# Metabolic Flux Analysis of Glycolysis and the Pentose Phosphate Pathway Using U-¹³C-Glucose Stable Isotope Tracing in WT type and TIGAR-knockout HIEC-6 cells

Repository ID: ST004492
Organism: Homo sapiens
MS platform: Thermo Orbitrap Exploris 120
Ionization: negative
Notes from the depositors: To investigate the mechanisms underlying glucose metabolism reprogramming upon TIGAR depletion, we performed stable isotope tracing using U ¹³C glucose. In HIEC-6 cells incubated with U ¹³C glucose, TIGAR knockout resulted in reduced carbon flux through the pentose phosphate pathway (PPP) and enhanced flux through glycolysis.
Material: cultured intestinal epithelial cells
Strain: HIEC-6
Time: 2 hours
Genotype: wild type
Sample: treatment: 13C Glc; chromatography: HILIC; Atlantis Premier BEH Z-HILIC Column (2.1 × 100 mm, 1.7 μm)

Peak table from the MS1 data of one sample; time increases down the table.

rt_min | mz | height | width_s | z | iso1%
2.90 | 179.0561 | 1.6e6 | 4 | 1 | 7
2.90 | 160.9358 | 4.7e5 | 2 | - | -
2.90 | 184.0727 | 2.1e5 | 5 | - | -
2.91 | 85.0295 | 2.2e5 | 6 | - | -
2.91 | 161.0455 | 2.1e5 | 6 | - | -
2.91 | 217.0298 | 8.3e5 | 5 | 1 | 8
2.91 | 130.0874 | 6.0e5 | 6 | - | -
2.91 | 366.1089 | 4.2e5 | 5 | 1 | 18
2.91 | 373.1254 | 3.0e5 | 4 | - | -
2.91 | 101.0244 | 1.9e5 | 5 | - | -
2.92 | 367.1053 | 1.6e6 | 5 | 1 | 13
2.92 | 278.9814 | 6.2e5 | 7 | - | -
2.92 | 117.9287 | 5.0e5 | 5 | - | -
2.92 | 221.0529 | 2.5e5 | 5 | - | -
2.92 | 116.0353 | 2.9e5 | 2 | - | -
2.93 | 71.0139 | 5.5e5 | 4 | - | -
2.93 | 85.0043 | 3.2e5 | 3 | - | -
2.93 | 114.9493 | 2.3e5 | 2 | - | -
2.93 | 141.0169 | 1.6e6 | 9 | - | -
2.93 | 160.9355 | 5.9e5 | 2 | - | -
2.96 | 116.0353 | 5.6e5 | 2 | - | -
2.96 | 114.9493 | 2.1e5 | 2 | - | -
2.96 | 159.9392 | 3.4e5 | 5 | - | -
2.98 | 116.9725 | 4.0e5 | 4 | - | -
2.98 | 217.0030 | 9.0e5 | 19 | - | -
2.98 | 170.8332 | 6.2e5 | 7 | - | -
2.99 | 168.8362 | 4.4e5 | 14 | - | -
2.99 | 116.0717 | 1.4e6 | 1 | - | -
2.99 | 159.9392 | 3.4e5 | 2 | - | -
2.99 | 198.0747 | 2.2e5 | 1 | - | -
3.00 | 170.8332 | 6.2e5 | 1 | - | -
3.00 | 160.9358 | 7.7e5 | 1 | - | -
3.01 | 267.0657 | 4.8e5 | 5 | - | -
3.01 | 160.9355 | 8.5e5 | 2 | - | -
3.01 | 100.9336 | 2.5e5 | 1 | - | -
3.01 | 158.9391 | 1.6e6 | 20 | - | -
3.01 | 114.9493 | 2.9e5 | 10 | - | -
3.01 | 128.0353 | 1.9e5 | 8 | - | -
3.02 | 142.9250 | 2.1e5 | 10 | - | -
3.02 | 159.9392 | 3.9e5 | 5 | - | -
3.02 | 144.0666 | 3.2e5 | 2 | - | -
3.02 | 85.0043 | 2.7e5 | 6 | - | -
3.03 | 130.0874 | 5.7e5 | 3 | - | -
3.03 | 233.0104 | 3.3e5 | 5 | 1 | 8
3.03 | 253.1446 | 2.0e5 | 6 | 1 | 14
3.03 | 226.9765 | 1.9e5 | 5 | - | -
3.03 | 432.0921 | 1.8e5 | 4 | 1 | 17
3.03 | 244.9426 | 1.3e6 | 5 | 1 | 7
3.03 | 350.0893 | 1.1e6 | 4 | 1 | 11
3.03 | 255.1326 | 4.0e5 | 5 | - | -
3.03 | 292.0337 | 2.8e5 | 6 | 1 | 14
3.03 | 289.0704 | 2.7e5 | 4 | 1 | 10
3.03 | 300.0395 | 2.3e5 | 3 | - | -
3.04 | 293.0316 | 1.0e6 | 6 | - | -
3.04 | 198.0748 | 8.9e5 | 5 | 1 | 9
3.04 | 326.0450 | 5.9e5 | 4 | 1 | 11
3.04 | 251.0707 | 5.1e5 | 2 | 1 | 9
3.04 | 251.0209 | 4.6e5 | 5 | 1 | 10
3.04 | 139.9846 | 3.0e5 | 3 | - | -
3.04 | 349.0915 | 2.6e5 | 4 | - | -
3.04 | 117.0751 | 6.8e5 | 4 | - | -
3.04 | 117.9287 | 5.8e5 | 7 | - | -
3.04 | 208.9659 | 4.5e5 | 5 | 1 | 6
3.04 | 100.9336 | 3.5e5 | 4 | - | -
3.04 | 160.0615 | 3.1e5 | 2 | - | -
3.05 | 160.9355 | 8.8e5 | 3 | - | -
3.05 | 265.1479 | 1.8e5 | 6 | 1 | 13
3.06 | 268.9871 | 4.3e5 | 6 | - | -
3.06 | 232.0125 | 3.9e5 | 6 | - | -
3.06 | 170.9968 | 2.2e5 | 1 | - | -
3.06 | 174.0303 | 2.1e5 | 6 | - | -
3.07 | 199.0724 | 3.6e5 | 1 | - | -
3.07 | 85.0043 | 3.4e5 | 3 | - | -
3.07 | 163.8403 | 2.6e5 | 8 | - | -
3.07 | 141.0170 | 1.6e6 | 1 | - | -
3.07 | 195.9058 | 4.4e5 | 9 | - | -
3.08 | 165.8373 | 2.4e5 | 9 | - | -
3.08 | 170.9969 | 4.6e5 | 2 | - | -
3.09 | 199.0724 | 4.5e5 | 2 | - | -
3.09 | 160.9355 | 6.5e5 | 3 | - | -
3.10 | 128.0353 | 1.8e5 | 2 | 1 | 9
3.11 | 163.8403 | 3.5e5 | 2 | - | -
3.11 | 251.0707 | 3.7e5 | 3 | 1 | 10
3.13 | 136.8917 | 7.5e5 | 7 | - | -
3.13 | 135.8948 | 2.8e5 | 7 | 1 | 7
3.13 | 236.9528 | 2.0e5 | 8 | - | -
3.14 | 92.9280 | 2.3e5 | 4 | - | -
3.14 | 163.8403 | 4.8e5 | 4 | - | -
3.14 | 165.8373 | 4.7e5 | 5 | - | -
3.14 | 187.8847 | 2.4e5 | 5 | - | -
3.15 | 114.0561 | 3.6e5 | 1 | - | -
3.15 | 94.9251 | 2.1e5 | 4 | - | -
3.15 | 118.9695 | 1.8e5 | 5 | - | -
3.15 | 154.9474 | 1.7e6 | 1 | - | -
3.15 | 196.9943 | 1.1e6 | 1 | - | -
3.15 | 172.9579 | 1.0e6 | 1 | - | -
3.15 | 117.9287 | 9.2e5 | 3 | 1 | 7
3.15 | 92.0345 | 8.1e5 | 2 | - | -
3.15 | 178.9837 | 6.1e5 | 1 | - | -
3.15 | 158.9393 | 6.1e5 | 1 | - | -
3.15 | 232.9247 | 5.5e5 | 1 | - | -
3.15 | 314.9302 | 4.9e5 | 1 | - | -
3.15 | 272.8832 | 4.7e5 | 1 | - | -
3.15 | 189.0404 | 4.5e5 | 2 | - | -
3.15 | 114.9341 | 4.2e5 | 2 | - | -
3.15 | 211.9292 | 3.8e5 | 12 | - | -
3.15 | 221.0307 | 3.7e5 | 1 | - | -
3.15 | 216.8538 | 3.6e5 | 1 | - | -
3.15 | 253.0595 | 3.2e5 | 1 | - | -
3.15 | 85.0043 | 3.2e5 | 11 | - | -
3.15 | 226.0486 | 2.8e5 | 1 | - | -
3.15 | 161.9136 | 2.5e5 | 2 | - | -
3.15 | 118.9269 | 2.3e5 | 2 | - | -
3.15 | 298.1297 | 2.2e5 | 11 | 1 | 13
3.15 | 181.0289 | 2.2e5 | 2 | - | -
3.15 | 119.0350 | 1.8e5 | 1 | - | -
3.15 | 128.0353 | 1.8e5 | 5 | - | -
3.16 | 160.9355 | 7.7e5 | 1 | - | -
3.16 | 130.0874 | 4.8e5 | 3 | - | -
3.17 | 236.9713 | 1.2e6 | 36 | - | -
3.17 | 191.9838 | 6.1e5 | 27 | - | -
3.17 | 190.9860 | 2.2e5 | 19 | - | -
3.17 | 304.9791 | 2.0e5 | 11 | - | -
3.17 | 142.9249 | 2.0e5 | 8 | - | -
3.17 | 238.9688 | 2.0e5 | 30 | - | -
3.18 | 155.0826 | 3.1e5 | 2 | 1 | 8
3.18 | 218.9583 | 2.0e5 | 30 | - | -
3.19 | 170.8332 | 5.4e5 | 2 | - | -
3.19 | 160.9355 | 7.9e5 | 2 | - | -
3.19 | 298.9977 | 4.3e5 | 2 | - | -
3.19 | 159.9392 | 4.1e5 | 2 | - | -
3.20 | 172.8301 | 2.9e5 | 7 | 1 | 12
3.20 | 236.9768 | 3.1e5 | 35 | 1 | 24
3.20 | 190.9860 | 2.3e5 | 11 | - | -
3.20 | 130.0874 | 5.3e5 | 1 | - | -
3.21 | 159.9392 | 3.6e5 | 7 | - | -
3.21 | 92.0344 | 2.8e5 | 1 | - | -
3.21 | 266.9714 | 3.7e5 | 5 | 1 | 9
3.22 | 130.0874 | 4.8e5 | 2 | - | -
3.22 | 346.0580 | 4.1e5 | 3 | 1 | 14
3.22 | 196.0591 | 3.1e5 | 4 | 1 | 9
3.22 | 242.9269 | 1.6e6 | 4 | 1 | 6
3.22 | 291.0159 | 5.9e5 | 5 | 1 | 10
3.22 | 322.0136 | 3.8e5 | 3 | 1 | 12
3.22 | 206.9503 | 3.0e5 | 5 | - | -
3.22 | 135.8948 | 2.3e5 | 10 | - | -
3.22 | 249.0053 | 2.2e5 | 5 | - | -
3.22 | 290.0180 | 2.0e5 | 5 | 1 | 14
3.22 | 246.9211 | 1.8e5 | 5 | - | -
3.23 | 119.0350 | 4.5e5 | 2 | 1 | 4
3.23 | 160.9355 | 7.0e5 | 5 | - | -
3.23 | 201.0255 | 6.2e5 | 14 | - | -
3.23 | 180.0666 | 3.3e5 | 1 | - | -
3.24 | 217.0030 | 1.1e6 | 11 | 1 | 8
3.25 | 170.8332 | 5.1e5 | 4 | - | -
3.25 | 130.0874 | 4.6e5 | 2 | - | -
3.25 | 158.9391 | 1.8e6 | 12 | - | -
3.26 | 229.1346 | 1.1e6 | 7 | 1 | 16
3.26 | 273.1245 | 2.8e5 | 7 | 1 | 16
3.26 | 307.1122 | 1.8e6 | 7 | 1 | 16
3.26 | 189.0404 | 1.4e6 | 1 | 1 | 9
3.26 | 181.0718 | 4.6e5 | 2 | 1 | 9
3.26 | 116.0717 | 4.6e5 | 1 | - | -
3.26 | 329.0942 | 2.5e5 | 7 | - | -
3.27 | 89.0244 | 9.9e5 | 3 | - | -
3.27 | 117.9287 | 6.3e5 | 2 | - | -
3.27 | 129.0194 | 3.5e5 | 2 | - | -
3.27 | 239.0596 | 2.8e5 | 2 | - | -
3.27 | 114.9341 | 2.8e5 | 10 | - | -
3.27 | 192.9114 | 1.8e5 | 11 | - | -
3.27 | 206.0492 | 5.3e5 | 3 | 1 | 9
3.27 | 181.0289 | 4.5e5 | 2 | - | -
3.27 | 251.0707 | 2.9e5 | 3 | 1 | 12
3.27 | 100.9336 | 2.8e5 | 2 | - | -
3.27 | 119.0502 | 2.7e5 | 2 | - | -
3.27 | 121.0295 | 2.5e5 | 2 | - | -
3.27 | 176.8953 | 1.9e5 | 6 | - | -
3.28 | 189.0405 | 1.2e6 | 2 | 1 | 11
3.28 | 262.0697 | 7.0e5 | 5 | - | -
3.28 | 284.0517 | 3.4e5 | 5 | - | -
3.28 | 589.0934 | 3.3e5 | 2 | 1 | 30
3.28 | 152.0023 | 2.9e5 | 2 | - | -
3.28 | 378.0105 | 2.8e5 | 5 | - | -
3.28 | 315.9305 | 2.8e5 | 3 | - | -
3.28 | 238.9128 | 2.6e5 | 10 | - | -
3.28 | 356.0285 | 2.4e5 | 4 | - | -
3.28 | 313.9336 | 2.3e5 | 3 | - | -
3.28 | 218.0225 | 2.0e5 | 5 | - | -
3.28 | 308.9376 | 1.5e6 | 4 | 1 | 11
3.28 | 163.0401 | 9.4e5 | 2 | 1 | 11
3.28 | 202.0485 | 7.5e5 | 4 | 1 | 12
3.28 | 454.0347 | 6.7e5 | 2 | 1 | 20
3.28 | 238.0252 | 5.9e5 | 3 | 1 | 10
3.28 | 405.1044 | 3.8e5 | 3 | 1 | 25
3.28 | 249.9813 | 3.6e5 | 3 | - | -
3.28 | 399.0963 | 3.1e5 | 2 | 1 | 24
3.28 | 417.0602 | 3.0e5 | 3 | 1 | 15
3.28 | 478.0792 | 2.1e5 | 2 | 1 | 25
3.29 | 383.1224 | 1.3e6 | 2 | 1 | 19
3.29 | 217.9915 | 9.0e5 | 3 | 1 | 10
3.29 | 357.0263 | 5.0e5 | 4 | 1 | 12
3.29 | 296.0075 | 4.0e5 | 4 | - | -
3.29 | 379.0082 | 3.8e5 | 5 | - | -
3.29 | 421.0784 | 2.3e5 | 3 | 1 | 24
3.29 | 93.0346 | 2.2e5 | 3 | - | -
3.29 | 265.0443 | 6.0e5 | 2 | 1 | 11
3.29 | 117.9287 | 5.8e5 | 4 | - | -
3.29 | 195.9058 | 5.1e5 | 11 | - | -
3.29 | 130.0874 | 4.4e5 | 1 | - | -
3.29 | 165.0193 | 2.1e5 | 4 | - | -
3.29 | 265.0500 | 4.0e5 | 4 | 1 | 10
3.29 | 100.9336 | 3.5e5 | 2 | - | -
3.29 | 115.9207 | 1.9e5 | 4 | - | -
3.29 | 128.0353 | 1.8e5 | 6 | - | -
3.29 | 240.0223 | 1.7e5 | 3 | - | -
3.30 | 146.0459 | 5.4e5 | 4 | 1 | 9
3.30 | 102.0197 | 3.7e5 | 5 | - | -
3.31 | 130.0874 | 4.0e5 | 2 | - | -
3.32 | 187.0918 | 1.8e6 | 1 | - | -
3.32 | 217.0484 | 8.8e5 | 1 | - | -
3.32 | 223.0685 | 6.8e5 | 1 | - | -
3.32 | 136.8920 | 4.5e5 | 2 | - | -
3.33 | 116.0717 | 4.1e5 | 5 | - | -
3.33 | 160.9361 | 3.4e5 | 1 | - | -
3.34 | 159.9392 | 2.9e5 | 2 | 1 | 7
3.34 | 383.1769 | 7.3e5 | 2 | - | -
3.34 | 191.9838 | 5.7e5 | 5 | 1 | 7
3.34 | 376.1603 | 4.7e5 | 2 | - | -
3.34 | 92.0344 | 2.8e5 | 1 | - | -
3.34 | 101.0244 | 2.1e5 | 2 | - | -
3.34 | 371.1366 | 1.3e6 | 2 | 1 | 13
3.34 | 89.0244 | 9.2e5 | 3 | - | -
3.34 | 130.0874 | 4.2e5 | 1 | - | -
3.34 | 287.0172 | 3.8e5 | 2 | 1 | 15
3.34 | 370.1402 | 3.4e5 | 2 | 1 | 16
3.34 | 186.0885 | 2.3e5 | 2 | - | -
3.34 | 80.9168 | 2.1e5 | 3 | - | -
3.34 | 382.1806 | 2.0e5 | 2 | - | -
3.35 | 280.9970 | 4.7e5 | 2 | - | -
3.35 | 160.9360 | 4.0e5 | 1 | - | -
3.35 | 85.0043 | 2.4e5 | 4 | - | -
3.35 | 78.9189 | 2.3e5 | 3 | - | -
3.35 | 298.0105 | 2.0e5 | 2 | 1 | 11
3.36 | 211.9292 | 3.7e5 | 4 | - | -
3.36 | 130.0874 | 3.6e5 | 1 | - | -
3.36 | 187.8848 | 3.1e5 | 1 | - | -
3.36 | 308.9376 | 1.9e5 | 1 | - | -
3.36 | 210.9314 | 1.8e5 | 3 | - | -
3.37 | 216.8538 | 1.2e6 | 1 | - | -
3.37 | 153.8686 | 1.0e6 | 1 | - | -
3.37 | 160.9356 | 8.6e5 | 1 | - | -
3.37 | 174.8291 | 7.3e5 | 1 | - | -
3.37 | 155.8656 | 5.8e5 | 1 | - | -
3.37 | 138.8901 | 5.4e5 | 1 | - | -
3.37 | 238.9128 | 4.9e5 | 1 | - | -
3.37 | 268.8010 | 4.2e5 | 1 | - | -
3.37 | 176.8260 | 2.8e5 | 2 | - | -
3.37 | 210.8423 | 2.4e5 | 1 | - | -
3.37 | 150.8867 | 1.9e5 | 1 | - | -
3.37 | 128.8922 | 1.9e6 | 1 | 1 | 10
3.37 | 94.9251 | 1.8e6 | 1 | - | -
3.37 | 203.0866 | 1.8e6 | 1 | - | -
3.37 | 198.9543 | 1.5e6 | 1 | - | -
3.37 | 170.8294 | 1.5e6 | 1 | 1 | 8
3.37 | 285.0454 | 1.4e6 | 1 | - | -
3.37 | 276.9316 | 1.3e6 | 1 | - | -
3.37 | 78.9590 | 1.2e6 | 1 | - | -
3.37 | 99.9257 | 1.1e6 | 2 | - | -
3.37 | 180.8595 | 9.8e5 | 1 | - | -
3.37 | 291.0656 | 8.7e5 | 1 | - | -
3.37 | 225.0656 | 8.0e5 | 3 | - | -
3.37 | 178.8588 | 8.0e5 | 1 | - | -
3.37 | 177.8599 | 7.1e5 | 1 | - | -
3.37 | 144.8697 | 6.9e5 | 1 | - | -
3.37 | 132.8863 | 6.7e5 | 1 | - | -
3.37 | 302.0518 | 5.1e5 | 1 | - | -
3.37 | 146.8668 | 4.8e5 | 1 | - | -
3.37 | 267.0347 | 4.6e5 | 2 | - | -
3.37 | 199.0725 | 4.4e5 | 1 | - | -
3.37 | 159.9393 | 3.7e5 | 1 | - | -
3.37 | 176.8593 | 3.6e5 | 1 | - | -
3.37 | 182.8616 | 3.4e5 | 1 | - | -
3.37 | 197.9579 | 3.4e5 | 1 | - | -
3.37 | 207.0682 | 3.2e5 | 1 | - | -
3.37 | 271.0928 | 3.0e5 | 1 | - | -
3.37 | 213.0883 | 2.8e5 | 1 | - | -
3.37 | 182.8566 | 2.8e5 | 1 | - | -
3.37 | 96.9221 | 2.8e5 | 1 | - | -
3.37 | 82.0298 | 2.2e5 | 2 | - | -
3.37 | 192.0337 | 2.1e5 | 1 | - | -
3.37 | 178.8563 | 2.1e5 | 1 | - | -
3.37 | 127.8736 | 2.1e5 | 1 | - | -
3.37 | 179.8570 | 2.0e5 | 1 | - | -
3.37 | 184.8586 | 1.8e5 | 1 | - | -
3.38 | 89.0244 | 1.6e6 | 1 | - | -
3.38 | 201.0710 | 7.3e5 | 1 | - | -
3.38 | 694.6667 | 3.1e5 | 2 | - | -
3.38 | 72.9431 | 2.5e5 | 11 | - | -
3.39 | 837.3399 | 2.4e5 | 9 | - | -
3.40 | 694.0011 | 2.2e5 | 3 | 1 | 23
3.40 | 132.8679 | 4.2e5 | 1 | - | -
3.41 | 838.0058 | 3.9e5 | 3 | - | -
3.41 | 142.9729 | 4.2e5 | 9 | - | -
3.42 | 160.8421 | 1.9e6 | 4 | - | -
3.42 | 162.8393 | 1.8e6 | 4 | - | -
3.42 | 199.8050 | 5.3e5 | 2 | - | -
3.42 | 136.8632 | 2.0e5 | 1 | - | -
3.43 | 222.0466 | 2.0e5 | 5 | - | -
3.43 | 92.9280 | 9.8e5 | 1 | - | -
3.43 | 220.0495 | 6.1e5 | 5 | - | -
3.43 | 136.8632 | 2.3e5 | 1 | - | -
3.44 | 195.0436 | 3.9e5 | 5 | - | -
3.44 | 872.6760 | 2.2e5 | 1 | - | -
3.44 | 134.8970 | 3.6e5 | 4 | - | -
3.44 | 70.9461 | 3.4e5 | 10 | - | -
3.44 | 836.0089 | 2.7e5 | 5 | - | -
3.44 | 89.9697 | 2.0e5 | 9 | - | -
3.44 | 128.0297 | 2.0e5 | 2 | - | -
3.44 | 837.5067 | 1.9e5 | 5 | 1 | 70
3.45 | 92.9280 | 1.2e6 | 2 | - | -
3.45 | 197.8079 | 1.1e6 | 1 | - | -
3.45 | 94.9251 | 9.9e5 | 2 | - | -
3.46 | 328.4841 | 1.9e5 | 1 | - | -
3.46 | 137.8919 | 9.3e5 | 3 | - | -
3.46 | 128.8921 | 6.4e5 | 5 | - | -
3.46 | 835.3435 | 1.8e5 | 5 | - | -
3.47 | 134.8662 | 4.6e5 | 5 | - | -
3.47 | 193.9791 | 3.4e5 | 8 | - | -
3.47 | 840.0027 | 2.4e5 | 6 | - | -
3.47 | 140.9759 | 4.1e5 | 10 | - | -
3.48 | 94.9251 | 1.2e6 | 2 | - | -
3.48 | 132.9002 | 1.2e6 | 3 | - | -
3.48 | 195.0436 | 3.4e5 | 3 | - | -
3.48 | 74.0247 | 2.9e5 | 3 | - | -
3.48 | 838.6713 | 2.8e5 | 4 | 3 | 98
3.48 | 97.9313 | 2.6e5 | 4 | - | -
3.48 | 836.6742 | 2.1e5 | 3 | - | -
3.48 | 836.5077 | 1.9e5 | 1 | - | -
3.48 | 119.0350 | 1.8e5 | 5 | - | -
3.48 | 100.9259 | 5.0e5 | 7 | - | -
3.48 | 178.8587 | 3.4e5 | 2 | - | -
3.48 | 197.9732 | 1.9e5 | 10 | - | -
3.48 | 89.0244 | 1.8e6 | 6 | - | -
3.48 | 117.0194 | 5.6e5 | 7 | - | -
3.48 | 73.0295 | 3.7e5 | 3 | - | -
3.49 | 158.9391 | 1.6e6 | 4 | - | -
3.49 | 116.9285 | 1.2e6 | 2 | - | -
3.49 | 302.0518 | 5.3e5 | 7 | - | -
3.49 | 195.9761 | 3.8e5 | 8 | - | -
3.49 | 837.0077 | 2.3e5 | 1 | - | -
3.49 | 183.0663 | 3.4e5 | 8 | - | -
3.50 | 132.8679 | 1.2e6 | 6 | - | -
3.50 | 129.0324 | 6.9e5 | 4 | - | -
3.50 | 170.8333 | 4.0e5 | 4 | - | -
3.50 | 240.0514 | 3.2e5 | 5 | - | -
3.50 | 165.8326 | 2.7e5 | 2 | - | -
3.50 | 163.8355 | 2.7e5 | 4 | - | -
3.50 | 87.9726 | 2.4e5 | 11 | - | -
3.50 | 372.1289 | 2.4e5 | 4 | - | -
3.50 | 234.8023 | 2.3e5 | 5 | - | -
3.50 | 316.7228 | 2.0e5 | 4 | - | -
3.50 | 271.0394 | 2.0e5 | 4 | - | -
3.50 | 218.1033 | 1.9e5 | 7 | - | -
3.50 | 944.0123 | 1.8e5 | 5 | - | -
3.51 | 373.1254 | 8.1e5 | 9 | - | -
3.51 | 74.0247 | 3.5e5 | 2 | - | -
3.51 | 379.1455 | 2.6e5 | 4 | - | -
3.51 | 174.9469 | 1.9e5 | 4 | - | -
3.51 | 835.0104 | 1.9e5 | 2 | - | -
3.51 | 203.0866 | 1.8e6 | 8 | - | -
3.51 | 319.0065 | 1.0e6 | 5 | - | -
3.51 | 367.1053 | 9.5e5 | 8 | - | -
3.51 | 128.8921 | 9.5e5 | 6 | - | -
3.51 | 192.0336 | 7.7e5 | 3 | - | -
3.51 | 325.0267 | 6.2e5 | 4 | 1 | 26
3.51 | 84.0455 | 6.0e5 | 3 | - | -
3.51 | 98.0247 | 4.0e5 | 4 | - | -
3.51 | 84.9512 | 3.4e5 | 2 | - | -
3.51 | 236.7994 | 2.5e5 | 5 | - | -
3.51 | 162.8468 | 2.2e5 | 3 | - | -
3.51 | 105.0193 | 1.8e5 | 6 | - | -
3.51 | 228.8038 | 1.7e5 | 4 | - | -
3.52 | 94.9251 | 1.7e6 | 4 | - | -
3.52 | 130.0396 | 1.1e6 | 5 | 1 | 17
3.52 | 283.0298 | 1.1e6 | 5 | - | -
3.52 | 226.0833 | 2.9e5 | 3 | - | -
3.52 | 120.0316 | 2.6e5 | 57 | - | -
3.52 | 324.0303 | 2.0e5 | 4 | - | -
3.52 | 145.0619 | 1.9e5 | 7 | - | -
3.52 | 233.7998 | 1.8e5 | 5 | - | -
3.52 | 606.8272 | 1.8e5 | 3 | - | -
3.52 | 195.8108 | 1.3e6 | 5 | - | -
3.52 | 209.9500 | 2.8e5 | 3 | - | -
3.52 | 318.0101 | 2.5e5 | 3 | - | -
3.52 | 198.0884 | 2.2e5 | 3 | - | -
3.52 | 230.8011 | 2.0e5 | 5 | - | -
3.52 | 200.1041 | 2.0e5 | 2 | - | -
3.52 | 131.8901 | 1.9e5 | 5 | - | -
3.52 | 221.9580 | 1.8e5 | 4 | - | -
3.52 | 158.0823 | 1.8e5 | 5 | - | -
